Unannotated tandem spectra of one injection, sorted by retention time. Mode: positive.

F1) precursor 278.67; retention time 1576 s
Product m/z	Relative
148.81	16
149.59	3
166.65	26
178.18	4
179.80	5
203.57	3
204.51	100
232.51	3
242.76	5
250.04	5
250.86	7
259.30	3
260.53	20
278.84	21

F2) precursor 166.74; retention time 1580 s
Product m/z	Relative
92.68	4
96.69	2
105.69	7
108.75	1
112.59	1
119.75	3
120.36	7
121.75	3
130.70	2
134.43	5
138.70	3
147.95	4
148.75	45
149.74	4
152.65	6
166.80	100

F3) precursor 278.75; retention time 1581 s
Product m/z	Relative
148.83	20
166.61	33
190.64	2
202.69	3
204.41	100
242.89	3
278.93	21

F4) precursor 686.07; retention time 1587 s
Product m/z	Relative
238.29	6
268.52	6
280.90	5
284.32	5
354.81	11
356.66	8
358.45	18
359.38	13
360.51	15
372.42	8
392.02	8
428.73	51
429.77	62
430.76	100
446.79	5
460.79	5
526.30	7
685.82	39

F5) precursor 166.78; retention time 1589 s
Product m/z	Relative
70.50	6
92.44	3
104.59	4
106.80	7
120.23	5
134.45	6
138.67	15
139.89	2
148.55	34
149.64	6
151.94	1
166.80	100

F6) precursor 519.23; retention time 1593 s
Product m/z	Relative
237.49	51
281.92	13
283.67	28
292.68	14
296.13	21
296.79	25
298.29	96
312.64	20
348.98	16
371.42	11
419.10	29
424.67	21
481.62	19
500.92	10
502.66	42
503.86	100
514.14	14
519.42	34

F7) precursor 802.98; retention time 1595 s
Product m/z	Relative
375.05	14
424.69	78
552.16	12
673.22	12
792.75	58
793.66	49
795.70	37
802.83	100

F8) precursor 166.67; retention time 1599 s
Product m/z	Relative
70.96	6
102.93	4
104.95	1
106.62	5
119.58	5
120.76	9
124.77	5
133.94	9
138.78	9
147.61	6
148.72	44
150.28	2
152.51	5
162.57	4
166.87	100

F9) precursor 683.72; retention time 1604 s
Product m/z	Relative
266.91	9
284.27	2
294.61	6
354.76	11
358.28	11
372.00	4
386.27	6
390.13	3
427.94	5
428.69	100
445.16	7
624.19	4
660.79	4
678.53	7
683.68	3

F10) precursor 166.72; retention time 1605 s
Product m/z	Relative
106.82	5
108.69	4
119.64	4
120.88	3
134.39	4
138.67	7
139.55	2
147.60	3
148.78	24
149.40	2
152.32	2
166.83	100

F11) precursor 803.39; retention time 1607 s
Product m/z	Relative
300.79	7
412.96	100
498.00	14
655.96	18
690.71	10
743.01	10
752.15	9
785.42	13
787.83	6
794.83	13
803.78	4

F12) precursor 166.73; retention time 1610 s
Product m/z	Relative
83.84	2
94.75	7
106.54	6
108.59	4
120.63	3
123.61	4
134.64	15
138.70	7
140.55	2
148.71	38
152.35	5
166.82	100

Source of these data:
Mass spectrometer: LCQ Advantage
Sample: run type: medium control; treatment: untreated
Dataset: Biofilm inhibitor taurolithocholic acid alters colony morphology, specialized metabolism, and virulence of Pseudomonas aeruginosa
Tags: Bile acids, biofilms, taurolithocholic acid
